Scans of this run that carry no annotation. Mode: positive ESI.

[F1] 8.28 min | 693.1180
dominant | 693.1196
major | 633.1436
minor | 691.5295	637.1469	636.1545	635.1527	634.1558	360.3225	226.9510	184.0741
trace | 691.1638	634.1154	633.0325	532.1036	434.9869	421.9686	418.0418	403.0118	393.2892	368.9980	216.9195	184.0525	158.9399

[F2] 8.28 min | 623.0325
dominant | 623.0334	540.0049
major | 558.0177	477.9919	475.9881	455.9879
minor | 621.0930	559.0286	541.0124	475.9052	457.9868	415.9656	413.9723	395.9657	393.9668	373.9553	353.9573	351.9667	333.9431	331.9493	291.9396	289.9420	269.9349	247.9231	245.9259	216.9175	168.0045	142.9394
trace | 478.9751	416.9655	391.9670	372.9489	355.0694	311.9201	267.9447	144.9472

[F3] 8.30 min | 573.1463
dominant | 573.1473
minor | 299.0643	237.0789
trace | 376.0636	355.0674	301.0534	296.8787	253.2184	239.0708	227.0413	225.0530	224.9858	184.8876

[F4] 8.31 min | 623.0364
dominant | 623.0282	540.0050
major | 558.0082	477.9869
minor | 541.0172	540.9742	478.9921	477.9129	475.9857	457.9714	455.9844	455.9292	415.9687	413.9730	395.9614	393.9636	391.9794	353.9547	351.9563	350.9558	331.9521	311.9557	309.9399	291.9319	290.9243	290.0021	289.9425	288.9980	270.9806	267.9439	248.9850	247.9370	142.9392
trace | 620.1314	558.9487	254.9298

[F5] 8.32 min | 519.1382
dominant | 299.0609	225.0440	167.0549
major | 344.9734	300.0591	223.0657
minor | 486.2498	420.0028	418.9788	359.0404	359.0139	356.1507	346.9840	345.9710	326.9666	301.0591	300.0206	283.0265	281.0523	239.0979	228.0229	226.0352	224.0634	207.0361	184.8829	168.0575	167.0958	148.0033	134.9999
trace | 415.0405	402.9475	360.0231	341.0218	340.9930	264.2571	227.0449

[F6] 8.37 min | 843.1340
dominant | 184.0730
major | 843.1282
minor | 226.9511	185.0717
trace | 146.9832

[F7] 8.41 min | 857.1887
dominant | 857.1870
major | 184.0725
minor | 301.0645	299.0596	226.9357	200.9522
trace | 838.2496	835.6138	740.5613	606.8539	523.8348	446.8327	443.3410	419.2669	298.1320	270.9680	264.9215	248.9945	174.9433	146.9850

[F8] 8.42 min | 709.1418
dominant | 709.1496
minor | 707.1385	200.9476	184.0694
trace | 707.5308	652.0940	567.4268	528.4647	310.8353	285.2047	282.8554	215.9511	163.0748	156.9821	147.1089

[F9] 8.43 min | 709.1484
dominant | 709.1486
minor | 707.1392	619.1107	437.1897	216.9215	200.9556	184.8911	184.0777
trace | 646.7380	492.9771	285.0144	185.0761	167.0546

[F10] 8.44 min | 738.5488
dominant | 738.5485
trace | 680.4985	647.2192	599.5076	598.4920	597.4955	596.4717	595.4816	595.4440	576.4798	558.4823	557.5082	556.5075	512.2828	497.0390	485.3377	484.3164	406.3260	308.9597	282.2160	270.9745	263.2302	254.2532	244.9777	226.9544	200.9502	185.0670	184.0710	159.1094	158.9610	141.0697	133.1051	132.0870	123.0870	119.0756	105.0670

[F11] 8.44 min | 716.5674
dominant | 264.2669
major | 265.2720	252.2673	184.0719
minor | 536.4977	519.4913	518.4899	282.2754
trace | 520.5108	272.2549	253.2742

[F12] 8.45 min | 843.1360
dominant | 184.0726
major | 843.1445
minor | 841.1591	841.1066	783.1741	200.9481	185.0807
trace | 378.9142	207.9975

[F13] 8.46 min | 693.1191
dominant | 693.1199
trace | 691.1312	690.1545	677.1136	634.1517	633.1339	507.0666	420.9888	417.0386	301.0614	226.9509	223.0738	185.0752	184.0737	158.9481

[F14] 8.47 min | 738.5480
dominant | 738.5459
minor | 597.4786	556.5068	184.0707
trace | 681.4379	680.4911	600.2944	599.4774	598.4820	598.4236	596.4874	595.4630	577.4969	576.5009	558.4988	557.5120	556.4735	544.2623	484.3241	387.1999	349.2103	337.2812	313.2713	306.2695	261.2186	207.9904	203.0519	200.9478	185.1365	164.0081	163.1466	155.0118	135.1164	133.1032	95.0866

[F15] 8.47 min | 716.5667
dominant | 264.2674	184.0720
major | 265.2711	252.2663
minor | 536.5068	519.4899	518.4918	506.4886	282.2789
trace | 253.2642

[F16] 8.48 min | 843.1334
dominant | 184.0736
major | 843.1401
minor | 841.2170	841.1544	336.9212	185.0785	184.0226	158.9693
trace | 781.4839	709.1468	625.0333	208.0030

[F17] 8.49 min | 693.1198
dominant | 693.1193
minor | 184.0729
trace | 691.5291	691.1508	678.0923	677.1234	675.0988	636.1133	635.1309	634.1511	633.1541	559.1362	480.9526	419.9818	417.0369	415.0302	403.1878	363.0227	358.0646	357.0575	300.0676	299.0603	227.0417	226.9530	225.0456	223.0607	218.9066	216.9180	185.0721	167.0536	167.0358	162.9084	107.0778

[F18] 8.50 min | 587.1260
dominant | 587.1290
minor | 250.1652	226.9476	225.0401	184.8928
trace | 583.3613	545.0894	360.0370	158.0992	148.9279	130.0860

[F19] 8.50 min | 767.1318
dominant | 767.1271	184.0740
major | 709.1678	708.1786	707.1724
minor | 765.1118	711.1231	710.1726	708.9990	708.1315	707.1311	635.1677	635.1321	634.1362	633.1415	625.5178	622.5054	598.4821	491.0557	415.0494	362.9120	344.9770	266.1832	244.9702	226.9477	226.9162	201.1518	185.0719	167.0555	149.1337	146.9865	118.0630	115.0425	109.0987

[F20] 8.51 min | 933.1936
dominant | 933.1907
minor | 751.1631	709.1646	708.1552	707.1764	707.1512	305.9826
trace | 931.6803	930.2219	753.1131	738.5174	711.2142	710.1423	709.1049	708.9575	706.9623	615.4412	465.2407	464.2873	456.9658	434.0360	415.1608	359.0748	357.0004	355.0581	352.8974	336.1300	323.1110	321.1699	321.1344	285.0221	226.9528	226.0455	200.9454	167.0640	149.0567

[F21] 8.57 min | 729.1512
dominant | 541.1206	467.0978
major | 542.1202	468.1012	285.0384	239.0871	211.0113	184.0764	167.0531
minor | 689.1447	543.1147	542.0727	535.9637	534.9641	470.0950	469.1046	468.0519	467.0202	429.0894	418.9957	415.0378	359.0508	359.0136	355.0596	300.0481	299.0675	287.0312	286.0529	241.0899	240.0974	225.0410	223.0689	184.0407	168.0540	146.9743	136.9991

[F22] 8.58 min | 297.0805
dominant | 283.0273
major | 284.0248	268.0019	266.9957	265.0197	225.0437
minor | 285.0291	285.0036	281.0533	269.0023	253.1694	248.9810	227.0226	226.0389	223.0206
trace | 283.9862	282.0585	207.0315

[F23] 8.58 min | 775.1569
dominant | 707.1666	541.1240	468.1025	467.1004	285.0355	184.0732
major | 729.1470	709.1714	708.1716	542.1227	469.1011
minor | 773.1210	772.1080	731.1433	730.1446	729.0918	710.1527	708.0249	617.1408	616.1360	615.1454	543.1110	470.1026	469.0392	361.0586	359.0419	287.0319	286.0414	264.2681	211.0184	185.0793	184.0359	137.0004
trace | 771.1332	711.1724	544.1265

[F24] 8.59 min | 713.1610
dominant | 711.1650	710.1660
minor | 713.1654	709.1675

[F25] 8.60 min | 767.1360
dominant | 767.1378
major | 709.1547	708.1688	707.1572
minor | 710.1627	184.0739
trace | 765.4916	712.1411	711.1542	707.0131	634.1683	300.0567	299.0621	240.0976	226.9534	169.0542	167.0531

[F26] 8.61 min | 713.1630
dominant | 711.1647	710.1655
minor | 713.1627	709.1662

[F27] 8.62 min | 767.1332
dominant | 767.1347
major | 707.1682
minor | 710.1640	709.1714	708.1669	184.0719
trace | 712.1736	711.1627	709.0072	633.1459	490.0533	420.9915	418.9921	416.0492	361.0328	355.0657	239.0924	226.9492	223.0632	185.0732

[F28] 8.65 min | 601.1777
dominant | 601.1777
minor | 301.0594
trace | 418.0342	417.0391	417.0211	358.0573	357.0690	356.0586	347.9671	346.9727	305.0228	303.0544	302.0615	300.0610	299.0579	286.9988	285.0080	283.0409	227.0383	226.0525	225.0429	224.0636	223.0605	169.0555	167.0568

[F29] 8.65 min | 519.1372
dominant | 299.0606
major | 344.9749	300.0614	167.0543
minor | 415.0335	359.0266	345.9733	301.0584	283.0302	281.0509	239.0945	225.0421	168.0550	149.0438
trace | 346.9705

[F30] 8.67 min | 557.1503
dominant | 557.1513
trace | 453.2005	361.0326	357.0672	356.0458	305.0180	302.0242	301.0561	299.0545	288.0742	287.0047	286.9844	284.9994	242.8551	227.0182	226.9487	226.0447	225.0497	184.8833	167.0545	135.0006	127.0638	122.0982

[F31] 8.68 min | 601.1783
dominant | 601.1754
minor | 301.0615	300.0601	299.0615
trace | 417.0298	362.0231	361.0282	358.0671	357.0758	356.9792	356.0627	346.9691	344.9796	305.0168	303.0543	303.0168	302.0619	299.0132	288.0080	287.0015	285.9991	285.0099	283.0513	281.0467	228.0222	227.0430	226.9550	226.0405	225.0468	224.0595	223.0603	200.9489	168.0577	167.0551	165.0800	158.9621

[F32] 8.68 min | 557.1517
dominant | 557.1522
trace | 355.0645	302.9980	301.0577	257.2229	226.9336	225.0515	223.0801	218.1847	217.0220	215.0740	200.9536	158.9653	147.1171	121.1031

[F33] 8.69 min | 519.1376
dominant | 299.0585
major | 344.9673	300.0613	167.0544
minor | 415.0341	359.0326	345.9716	342.9937	301.0578	283.0278	281.0477	239.0987	225.0400	168.0585	149.0410	147.0637
trace | 346.9713	301.0208	282.0347	225.0062

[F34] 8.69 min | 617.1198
dominant | 617.1174
trace | 560.2624	540.0103	477.9872	358.0685	357.0741	356.8715	343.0381	311.3282	301.0625	300.0534	299.0429	281.0489	226.0320	225.0549	225.0283	224.0578	223.0651	165.0927	103.0012

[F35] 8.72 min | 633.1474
dominant | 633.1495
minor | 226.9550	226.9268	216.9286	200.9512	158.9632	140.0618
trace | 362.9008	286.9998	274.0863	258.9355	250.1500	167.0551

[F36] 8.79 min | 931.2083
dominant | 931.2137
minor | 760.4916	707.1649	356.0774	355.0703
trace | 808.4938	800.5162	761.4934	761.3929	760.4178	717.4734	717.4088	708.1315	624.7417	619.1000	597.3964	485.3224	388.8365	373.0749	373.0338	359.0103	357.0740	352.8001	336.1167	318.1552	305.9747	301.0654	299.0612	274.8783	226.9505	225.0703	224.0034	216.9179	200.9531	184.8177	164.0104

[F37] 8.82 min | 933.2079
dominant | 933.2109	931.2048
minor | 930.9903	485.3596
trace | 707.1749	270.9778	226.9584

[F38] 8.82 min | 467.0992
dominant | 467.1035
minor | 226.0619
trace | 225.0266	205.0426	193.0120

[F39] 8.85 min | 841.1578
dominant | 841.1536
major | 184.0731
minor | 783.4985	783.4436	782.4891	782.4215	708.1588	707.1718	226.9544
trace | 778.5457	703.0795	697.0475	656.4855	553.4327	488.8618	420.9956	361.0295	357.0749	356.0530	336.9311	299.0646	232.9160	216.9090	200.9543	200.9310	185.0740	168.0576	167.0533	157.0256	142.0518	95.0834

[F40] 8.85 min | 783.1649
dominant | 783.1746
major | 645.4825	184.0712
minor | 781.1780	781.1154	780.1785	743.4603	646.4986	526.2306	504.2355	461.1958	415.2156	347.1969	185.0796	164.0047	120.9626
trace | 739.3881	646.4314	645.4150	643.4581	623.4830	544.2419	527.2154	460.9990	439.2065	437.2088	424.9836	347.1155	341.2486	301.2229	184.0115	167.9810	158.9669	146.9654	134.9963	132.9839

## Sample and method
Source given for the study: animalia
Acquired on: maXis
Preparation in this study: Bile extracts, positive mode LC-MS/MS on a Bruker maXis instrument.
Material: bile
Method: positive mode LC-MS/MS, maXis
Title: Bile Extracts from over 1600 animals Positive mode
